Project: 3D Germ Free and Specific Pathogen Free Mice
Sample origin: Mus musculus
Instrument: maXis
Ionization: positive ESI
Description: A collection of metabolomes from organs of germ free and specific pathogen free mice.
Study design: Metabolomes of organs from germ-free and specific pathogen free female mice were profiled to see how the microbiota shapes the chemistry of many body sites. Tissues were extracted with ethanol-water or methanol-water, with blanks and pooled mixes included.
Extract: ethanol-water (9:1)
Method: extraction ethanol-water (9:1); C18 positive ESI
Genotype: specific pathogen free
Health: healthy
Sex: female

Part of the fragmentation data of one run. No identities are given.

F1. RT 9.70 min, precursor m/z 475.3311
'95.0842','12' '123.1208','9' '180.0737','10' '187.1277','9'
'188.1051','10' '201.1541','11' '212.1375','12' '212.1751','11'
'213.1549','9' '214.1748','9' '215.1403','13' '216.1367','11'
'227.1123','10' '228.1372','12' '228.1680','11' '231.1624','8'
'242.1551','12' '242.2481','8' '243.1557','13' '249.8623','14'
'251.0609','10' '258.1842','100' '259.1883','25' '260.1944','10'
'276.0941','14' '307.1505','9' '314.0661','10' '383.2181','11'
'392.2441','8' '421.1877','13' '433.3706','12' '460.4301','11'
'472.3297','9' '473.3053','17' '473.3354','13' '473.3888','12'

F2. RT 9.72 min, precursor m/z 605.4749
'181.1584','4' '226.1159','4' '239.1426','4' '249.1371','4'
'261.1770','4' '267.1150','5' '267.2092','5' '286.2267','4'
'307.2250','17' '307.2646','6' '308.2526','4' '309.1432','3'
'311.1772','4' '321.2416','17' '322.2433','9' '323.2423','3'
'324.1507','3' '330.2779','3' '355.2066','4' '367.3421','4'
'449.9297','3' '476.1394','5' '495.3407','4' '522.1277','5'
'536.1378','4' '543.2819','3' '543.3561','4' '545.3179','5'
'556.1967','5' '567.1215','3' '595.5650','3' '602.3359','4'
'602.7517','4' '603.3444','4' '603.4142','14' '605.4754','100'

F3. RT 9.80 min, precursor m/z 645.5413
'87.0413','8' '95.0881','11' '107.0844','7' '123.1186','7'
'132.0879','8' '147.1188','6' '175.1492','7' '177.1092','7'
'178.8727','10' '242.8859','8' '247.2331','7' '252.2715','15'
'253.2801','7' '264.2681','100' '265.2677','13' '282.2818','25'
'282.8065','6' '283.2737','9' '361.3508','9' '411.0990','6'
'416.2133','8' '432.2913','8' '435.2183','8' '442.0836','10'
'455.0970','6' '527.3688','6' '541.4671','10' '594.4060','9'
'601.6199','7' '612.6339','10' '630.6152','26' '642.4767','7'
'643.3739','6' '643.4714','14' '643.5303','6' '645.5391','20'

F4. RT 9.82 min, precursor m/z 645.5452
'75.9106','10' '101.0561','11' '102.0778','10' '109.0287','9'
'111.1121','11' '140.0684','8' '146.0862','12' '252.2675','19'
'262.1703','10' '264.2666','100' '265.2763','15' '282.2763','31'
'283.2787','9' '294.3682','9' '305.2372','8' '312.2964','8'
'341.2923','10' '351.2759','9' '382.1951','11' '384.4485','9'
'402.1798','9' '473.3625','13' '491.2827','8' '496.4513','13'
'577.2679','9' '598.4446','9' '600.5812','9' '603.2734','11'
'612.5906','10' '622.5494','10' '630.6119','15' '631.6040','10'
'642.4258','11' '643.4713','11' '643.6104','9' '645.5397','30'

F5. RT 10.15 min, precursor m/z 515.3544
'176.0734','12' '184.8854','9' '218.1199','17' '229.2560','13'
'234.1517','14' '242.8453','9' '251.0858','7' '256.2622','13'
'257.0998','11' '274.2670','10' '282.9700','36' '283.2699','11'
'290.8148','13' '300.1911','9' '307.8020','10' '311.2853','9'
'318.7898','10' '337.8123','9' '347.1820','11' '363.7758','10'
'394.0015','9' '411.2757','8' '425.3833','9' '426.7989','11'
'432.3775','9' '458.3249','13' '471.1635','8' '472.3853','10'
'481.2837','9' '512.5044','9' '513.2621','9' '513.3574','8'
'513.4092','81' '513.4602','10' '513.5004','8' '515.3528','100'

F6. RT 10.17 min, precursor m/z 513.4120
'102.0918','11' '175.1437','14' '184.8801','14' '191.0775','13'
'217.8148','16' '219.8792','6' '254.1570','9' '256.2657','9'
'256.2879','14' '257.2690','9' '271.1519','11' '281.9446','12'
'283.2708','16' '289.8091','11' '316.9542','12' '318.7901','7'
'336.8123','14' '349.1556','10' '354.3040','13' '363.7996','9'
'371.1501','9' '408.7845','9' '415.3416','7' '426.7952','23'
'427.2717','9' '444.0750','7' '453.2412','12' '473.2719','7'
'489.7990','8' '508.0484','10' '510.2362','6' '510.3080','9'
'510.5640','7' '511.2964','13' '511.6561','8' '513.4113','100'

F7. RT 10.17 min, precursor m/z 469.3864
'81.0682','16' '137.1315','10' '152.0736','15' '286.1625','9'
'325.1389','10' '328.9892','7' '360.1990','11' '367.8258','9'
'381.3330','8' '411.4091','9' '420.9877','8' '426.3189','10'
'427.2552','9' '427.3004','7' '427.3456','9' '445.3158','7'
'466.5325','11' '467.2971','11' '467.3658','8' '467.5688','5'
'469.3846','100'

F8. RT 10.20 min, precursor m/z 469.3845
'65.9584','5' '121.0625','8' '135.8818','4' '147.1137','7'
'177.1087','8' '186.0848','7' '201.1678','6' '219.2014','9'
'247.2356','5' '275.1926','6' '279.2337','8' '285.8292','8'
'286.2899','7' '298.1313','8' '302.0052','7' '312.1695','6'
'312.1976','7' '321.2076','9' '323.2129','6' '367.9586','9'
'399.1910','6' '410.2279','5' '417.3771','5' '425.3214','5'
'428.2865','4' '429.0314','7' '441.3430','5' '451.0847','6'
'453.4012','6' '466.5189','8' '467.3049','8' '467.3479','5'
'467.5241','6' '469.3849','100'

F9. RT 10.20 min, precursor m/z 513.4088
'132.0990','10' '149.1362','12' '213.0848','12' '219.2043','11'
'234.1394','12' '249.2715','11' '256.2585','10' '266.0530','7'
'279.2071','8' '283.1102','5' '283.2604','11' '283.2908','9'
'284.2686','10' '286.8282','6' '307.1882','7' '308.8209','7'
'309.8208','10' '319.7912','7' '322.9985','9' '363.8748','7'
'381.7983','18' '385.2825','8' '396.1941','9' '414.3246','7'
'415.8109','6' '426.7904','6' '427.8012','8' '438.2083','9'
'456.2416','6' '457.3420','8' '469.3032','8' '470.3221','13'
'500.3203','8' '510.4329','9' '511.4580','11' '513.4081','100'

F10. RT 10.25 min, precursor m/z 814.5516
'87.0407','17' '88.0399','13' '117.0887','16' '125.1381','12'
'146.9801','15' '164.0111','13' '175.1318','23' '183.9809','13'
'184.0717','100' '185.0793','14' '186.1225','15' '206.1405','13'
'207.9981','40' '215.1511','15' '233.1610','13' '260.0468','13'
'265.2527','15' '291.2113','13' '302.1976','14' '376.3066','15'
'533.4152','13' '549.3765','15' '605.5491','14' '606.5516','14'
'627.5322','18' '628.5481','26' '629.5532','63' '630.5433','41'
'631.5631','25' '646.5327','16' '751.5308','12' '757.5477','14'
'761.4089','14' '811.6059','19' '812.5997','22' '814.5572','13'

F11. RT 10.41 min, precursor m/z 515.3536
'86.1055','21' '244.1019','17' '256.2723','18' '257.2693','16'
'268.9473','7' '283.2621','8' '293.0570','10' '303.7184','11'
'309.8076','9' '312.6869','10' '318.7869','14' '319.7921','9'
'323.1959','11' '336.8199','13' '343.8248','12' '347.1753','8'
'364.7902','7' '364.9231','7' '365.2003','7' '408.7809','10'
'410.7969','8' '426.3933','10' '429.1891','14' '439.8213','8'
'453.7962','7' '466.7005','12' '469.3065','12' '470.3204','11'
'471.3801','13' '471.4146','12' '472.2178','9' '473.3978','15'
'506.5927','7' '513.3397','7' '513.4030','29' '515.3549','100'

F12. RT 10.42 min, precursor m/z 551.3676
'124.0512','42' '133.0872','56' '149.0978','54' '154.0732','57'
'156.0845','45' '157.1031','52' '168.0356','50' '204.1225','43'
'216.0480','64' '216.9300','49' '233.1707','44' '233.1950','56'
'239.1212','50' '252.8249','49' '296.2611','52' '299.0737','50'
'299.1455','48' '310.2550','44' '317.0961','46' '337.9628','46'
'355.2701','80' '359.2229','42' '386.2833','42' '386.9202','40'
'395.2422','40' '410.3327','40' '414.2934','47' '438.2927','46'
'464.3502','43' '489.2983','43' '493.0076','58' '505.3318','42'
'510.3537','60' '534.3482','42' '549.2699','49' '549.3292','100'
